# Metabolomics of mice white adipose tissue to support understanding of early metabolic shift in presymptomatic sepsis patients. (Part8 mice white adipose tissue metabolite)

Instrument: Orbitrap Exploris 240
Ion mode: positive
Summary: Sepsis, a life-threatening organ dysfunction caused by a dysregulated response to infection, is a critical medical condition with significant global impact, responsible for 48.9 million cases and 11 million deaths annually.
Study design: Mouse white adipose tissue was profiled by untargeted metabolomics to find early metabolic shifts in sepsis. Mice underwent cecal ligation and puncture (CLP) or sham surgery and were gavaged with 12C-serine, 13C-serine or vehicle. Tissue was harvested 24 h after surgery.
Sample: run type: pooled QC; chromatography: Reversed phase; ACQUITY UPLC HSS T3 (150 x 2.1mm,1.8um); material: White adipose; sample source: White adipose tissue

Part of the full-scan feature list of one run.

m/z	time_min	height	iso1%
616.463	9.18	1.3e5	-
219.174	9.18	1.2e5	-
278.888	9.18	1.2e5	-
200.173	9.18	9.3e4	-
128.107	9.18	7.8e4	-
459.179	9.19	8.6e5	25
326.378	9.19	4.3e5	-
255.232	9.19	3.8e5	-
445.224	9.19	2.3e5	-
572.437	9.19	1.8e5	-
458.181	9.19	1.7e5	-
267.925	9.19	1.4e5	-
463.136	9.19	1.3e5	-
368.425	9.19	1.2e5	-
427.267	9.20	5.2e5	32
788.038	9.20	2.7e5	-
787.870	9.20	2.6e5	-
484.385	9.20	2.6e5	-
387.274	9.20	2.5e5	-
528.411	9.20	2.1e5	-
213.185	9.20	1.9e5	-
422.311	9.20	1.8e5	-
834.275	9.20	1.8e5	-
834.507	9.20	1.7e5	-
341.267	9.20	1.6e5	-
350.327	9.20	1.4e5	-
195.174	9.20	1.3e5	-
413.266	9.20	1.1e5	-
520.333	9.20	8.0e4	-
308.279	9.21	6.0e5	16
352.306	9.21	5.7e5	19
683.294	9.21	1.7e5	-
263.889	9.21	1.0e5	-
189.978	9.21	8.9e4	-
175.090	9.21	8.9e4	-
158.097	9.21	8.9e4	-
134.959	9.21	8.2e4	-
335.279	9.23	5.2e5	-
396.332	9.23	3.9e5	-
709.234	9.23	2.9e5	-
237.221	9.23	1.5e5	-
667.479	9.23	1.4e5	-
146.974	9.23	1.0e5	-
217.068	9.23	9.8e4	-
746.560	9.24	4.8e5	-
787.925	9.24	2.6e5	-
709.284	9.24	2.5e5	-
300.290	9.24	2.3e5	-
214.217	9.24	1.7e5	-
709.185	9.24	1.7e5	-
267.195	9.24	1.4e5	-
313.235	9.24	1.1e5	-
295.226	9.24	1.0e5	-
746.509	9.25	3.4e5	-
747.771	9.25	1.4e5	-
323.200	9.26	3.6e5	-
415.210	9.26	3.4e5	-
834.333	9.26	2.9e5	-
834.154	9.26	2.4e5	-
709.382	9.26	2.2e5	-
789.146	9.26	1.6e5	-
317.248	9.26	1.6e5	-
834.628	9.26	1.4e5	-
579.404	9.27	5.6e5	-
95.085	9.27	4.9e5	-
301.218	9.27	4.9e5	-
318.244	9.27	4.9e5	-
574.449	9.27	4.9e5	-
109.101	9.27	4.8e5	-
306.264	9.27	4.1e5	-
746.719	9.27	3.8e5	-
201.185	9.27	3.7e5	-
372.347	9.27	3.4e5	-
834.393	9.27	3.3e5	-
886.226	9.27	3.2e5	-
746.455	9.27	3.0e5	-
637.468	9.27	2.8e5	71
746.667	9.27	2.7e5	-
332.262	9.27	2.3e5	-
215.201	9.27	2.2e5	-
315.234	9.27	2.1e5	-
377.254	9.27	2.0e5	-
337.216	9.27	2.0e5	-
375.146	9.27	1.9e5	-
787.759	9.27	1.8e5	156
746.351	9.27	1.8e5	-
468.308	9.27	1.8e5	-
85.101	9.27	1.8e5	-
543.341	9.27	1.6e5	-
645.466	9.27	1.5e5	72
332.860	9.27	9.9e4	-
363.311	9.28	7.4e5	-
310.238	9.28	4.3e5	-
385.292	9.28	4.1e5	-
746.615	9.28	1.9e5	-
834.452	9.28	1.8e5	-
746.404	9.28	1.7e5	-
115.039	9.28	1.6e5	-
237.148	9.28	1.6e5	-
503.205	9.29	3.8e5	-
233.190	9.29	3.3e5	-
394.353	9.29	1.9e5	-
378.813	9.29	1.2e5	-
211.133	9.30	1.2e5	-
373.306	9.31	6.9e5	21
87.084	9.31	2.2e5	-
99.044	9.31	1.0e5	-
214.216	9.33	1.6e5	-
513.322	9.33	1.0e5	-
438.379	9.33	9.4e4	-
99.080	9.33	8.7e4	-
143.070	9.33	7.8e4	-
387.274	9.36	5.8e5	20
429.319	9.36	5.5e5	24
531.257	9.36	5.1e5	-
407.337	9.36	1.9e5	-
542.324	9.37	2.3e5	-
89.071	9.37	8.7e4	-
300.290	9.37	8.7e4	-
403.233	9.37	8.4e4	-
295.226	9.37	8.0e4	-
267.195	9.38	9.5e4	-
440.358	9.38	8.2e4	-
125.032	9.38	7.5e4	-
247.227	9.39	5.4e5	-
623.955	9.39	1.1e5	-
395.277	9.39	1.1e5	-
238.099	9.39	1.1e5	-
275.258	9.39	1.1e5	-
175.090	9.39	9.5e4	-
253.216	9.40	2.0e5	-
115.039	9.40	1.3e5	-
616.460	9.40	1.1e5	-
190.077	9.40	9.9e4	-
491.309	9.40	8.6e4	-
405.285	9.41	7.8e5	23
72.044	9.41	9.7e4	-
235.206	9.41	9.1e4	-
271.190	9.42	4.5e5	-
390.358	9.42	2.9e5	-
293.172	9.42	2.6e5	-
741.459	9.42	2.0e5	-
623.453	9.42	1.6e5	-
151.112	9.42	1.0e5	-
380.301	9.42	1.0e5	-
244.191	9.42	8.2e4	-
253.180	9.42	8.1e4	-
408.296	9.42	7.4e4	-
397.271	9.43	5.5e5	28
288.217	9.43	2.1e5	-
473.345	9.43	2.1e5	-
413.251	9.43	1.7e5	-
719.445	9.44	2.8e5	79
364.227	9.44	2.0e5	-
615.957	9.44	1.9e5	-
115.038	9.44	1.4e5	-
697.432	9.46	4.0e5	91
344.227	9.46	3.0e5	-
393.309	9.46	2.3e5	-
267.268	9.46	1.5e5	-
349.181	9.46	1.2e5	-
225.184	9.46	1.1e5	-
564.359	9.46	1.0e5	-
189.112	9.46	8.2e4	-
402.339	9.47	1.1e5	-
99.044	9.47	8.9e4	-
675.419	9.48	6.5e5	84
214.216	9.49	1.4e5	-
748.543	9.49	1.1e5	-
313.329	9.50	9.2e4	-
704.516	9.51	1.4e5	-
557.348	9.51	1.1e5	-
665.461	9.51	8.3e4	-
193.143	9.51	8.2e4	-
277.180	9.51	7.1e4	-
660.489	9.52	1.6e5	-
115.075	9.52	1.1e5	-
125.096	9.52	1.0e5	-
267.195	9.52	9.9e4	-
200.128	9.52	7.6e4	-
86.060	9.52	7.4e4	-
616.462	9.53	2.1e5	-
601.440	9.53	1.6e5	65
783.573	9.53	1.1e5	-
452.314	9.53	1.1e5	-
513.321	9.53	1.0e5	-
136.990	9.53	7.3e4	-
280.225	9.54	2.5e5	-
361.222	9.54	2.4e5	-
572.437	9.54	2.2e5	-
163.112	9.54	9.6e4	-
282.883	9.54	9.3e4	-
143.070	9.54	8.3e4	-
199.133	9.54	8.2e4	-
269.209	9.55	2.8e5	-
615.456	9.55	2.6e5	-
528.411	9.55	2.5e5	-
264.253	9.55	2.5e5	-
87.084	9.55	2.2e5	-
535.335	9.55	1.2e5	-
268.227	9.55	8.4e4	-
273.206	9.55	7.9e4	-
484.384	9.56	2.8e5	-
85.101	9.56	9.6e4	-
134.959	9.56	9.6e4	-
137.096	9.56	7.6e4	-
291.253	9.57	8.8e5	18
352.306	9.57	2.8e5	-
440.358	9.57	2.8e5	-
579.426	9.57	1.8e5	-
516.306	9.57	1.8e5	-
680.425	9.59	7.3e5	36
284.331	9.59	5.7e5	22
600.468	9.59	5.7e5	40
308.279	9.59	3.7e5	-
335.279	9.59	2.9e5	-
396.332	9.59	2.5e5	-
433.776	9.59	2.2e5	-
491.308	9.59	9.7e4	-
298.310	9.59	9.4e4	-
936.568	9.60	5.3e5	54
468.788	9.60	1.5e5	-
408.254	9.60	1.4e5	-
654.332	9.60	9.3e4	-
223.169	9.60	8.9e4	-
347.125	9.60	8.1e4	-
213.160	9.60	7.7e4	-
330.337	9.61	5.5e5	-
235.206	9.61	1.1e5	-
293.209	9.61	1.0e5	-
267.232	9.61	8.4e4	-
892.541	9.62	7.8e5	50
724.452	9.62	4.4e5	46
341.172	9.62	2.3e5	-
644.494	9.62	2.0e5	-
298.274	9.62	1.5e5	-
579.928	9.62	9.5e4	-
84.044	9.62	8.9e4	-
433.274	9.63	4.2e5	-
469.295	9.63	1.1e5	-
320.243	9.64	1.8e5	-
630.390	9.64	8.8e4	-
179.107	9.64	8.0e4	-
438.379	9.64	7.5e4	-
387.274	9.65	2.6e5	-
496.306	9.65	2.5e5	35
768.478	9.65	1.9e5	-
452.280	9.65	1.8e5	-
298.347	9.65	1.5e5	-
443.241	9.65	1.4e5	-
115.038	9.65	1.3e5	-
249.206	9.65	1.0e5	-
385.256	9.65	9.8e4	-
327.078	9.65	9.7e4	-
415.211	9.65	8.6e4	-
257.247	9.65	8.2e4	-
313.330	9.65	7.9e4	-
744.453	9.65	7.8e4	-
375.290	9.66	5.1e5	37
593.944	9.66	1.9e5	-
258.214	9.66	8.1e4	-
231.159	9.67	7.5e5	13
121.101	9.67	1.2e5	-
87.085	9.67	1.1e5	-
366.777	9.67	9.8e4	-
89.071	9.67	8.0e4	-
183.174	9.67	7.5e4	-
397.304	9.68	4.0e5	54
325.178	9.68	2.1e5	-
199.133	9.68	2.1e5	-
139.112	9.68	2.0e5	-
301.216	9.68	1.5e5	-
332.279	9.68	1.2e5	-
129.055	9.68	9.3e4	-
593.442	9.70	3.1e5	-
244.191	9.70	9.7e4	-
503.822	9.70	9.5e4	-
419.818	9.71	1.4e5	-
115.039	9.71	1.4e5	-
372.892	9.71	9.8e4	-
628.385	9.72	8.2e5	44
318.264	9.72	5.5e5	17
782.570	9.72	2.6e5	-
441.330	9.72	1.8e5	-
557.414	9.72	1.5e5	62
420.319	9.72	1.4e5	-
70.073	9.72	1.2e5	-
219.174	9.72	1.0e5	-
653.407	9.72	9.5e4	-
175.090	9.72	9.4e4	-
183.138	9.72	8.9e4	-
369.384	9.72	8.3e4	-
253.180	9.72	7.8e4	-
285.298	9.72	7.0e4	-
584.358	9.73	5.3e5	46
287.243	9.73	1.3e5	-
601.374	9.73	9.2e4	-
267.231	9.73	8.2e4	-
513.322	9.73	8.1e4	-
238.099	9.73	8.0e4	-
372.347	9.74	4.0e5	-
540.332	9.74	3.7e5	37
394.329	9.74	2.5e5	-
177.112	9.74	1.8e5	-
137.096	9.74	8.9e4	-
103.075	9.74	7.6e4	-
123.055	9.74	7.3e4	-
449.318	9.75	3.1e5	-
97.101	9.75	7.6e4	-
391.314	9.76	1.8e5	-
135.117	9.76	8.1e4	-
499.816	9.76	7.1e4	-
172.170	9.77	7.1e4	-
343.296	9.78	2.0e5	-
267.194	9.78	1.8e5	-
535.902	9.79	7.8e4	-
246.862	9.79	7.5e4	-
406.121	9.80	2.9e5	-
244.227	9.80	1.1e5	-
290.926	9.80	9.2e4	-
227.201	9.82	2.8e5	-
209.190	9.82	1.6e5	-
315.134	9.82	8.6e4	-
112.039	9.84	8.8e4	-
193.122	9.84	8.7e4	-
199.126	9.84	8.0e4	-
631.393	9.84	7.7e4	-
233.190	9.84	7.4e4	-
185.154	9.84	7.3e4	-
183.174	9.84	7.1e4	-
571.429	9.85	2.3e5	72
339.214	9.85	1.4e5	-
535.400	9.85	1.4e5	-
299.222	9.85	1.1e5	-
694.496	9.85	9.2e4	-
253.142	9.85	8.0e4	-
237.185	9.85	7.4e4	-
214.216	9.86	2.2e5	-
383.141	9.86	2.1e5	-
240.232	9.86	1.1e5	-
301.237	9.88	1.5e5	-
579.362	9.88	8.2e4	-
467.875	9.88	7.1e4	-
99.080	9.88	7.1e4	-
494.324	9.89	4.4e5	26
557.348	9.89	9.5e4	-
281.210	9.89	7.3e4	-
343.332	9.90	7.0e5	25
311.219	9.90	1.3e5	-
70.065	9.90	7.5e4	-
289.237	9.91	1.6e5	-
513.387	9.91	1.2e5	-
438.379	9.91	9.4e4	-
314.269	9.91	8.2e4	-
98.079	9.91	7.7e4	-
455.261	9.94	8.0e4	-
412.378	9.95	2.3e5	-
243.195	9.95	1.6e5	-
356.352	9.95	1.3e5	-
127.112	9.95	1.1e5	-
291.195	9.95	8.7e4	-
518.812	9.95	8.3e4	-
237.221	9.95	7.7e4	-
337.272	9.95	7.3e4	-
556.442	9.95	7.1e4	-
285.242	9.96	3.3e5	-
329.211	9.96	1.8e5	-
276.290	9.96	1.5e5	-
614.447	9.96	1.4e5	61
249.206	9.96	1.0e5	-
415.211	9.96	7.9e4	-
570.421	9.97	1.8e5	-
526.395	9.97	1.5e5	-
659.480	9.97	9.3e4	-
223.169	9.97	9.2e4	-
294.920	9.97	7.9e4	-
167.055	9.98	1.6e5	-
115.039	9.98	1.5e5	-
371.101	9.99	3.9e5	34
445.120	9.99	3.6e5	39
297.082	9.99	3.5e5	-
480.157	9.99	3.4e5	49
223.064	9.99	2.3e5	-
482.369	9.99	1.3e5	-
438.342	9.99	1.3e5	-
114.066	9.99	7.8e4	-
380.337	9.99	7.0e4	-
287.149	10.01	8.7e4	-
261.242	10.01	8.0e4	-
526.431	10.01	7.0e4	-
566.322	10.03	1.6e5	-
512.416	10.03	8.2e4	-
600.698	10.03	8.0e4	-
85.101	10.03	7.1e4	-
190.988	10.03	7.1e4	-
542.322	10.04	3.1e5	-
358.241	10.04	1.6e5	-
400.342	10.04	1.4e5	-
359.243	10.04	9.1e4	-
131.070	10.04	8.3e4	-
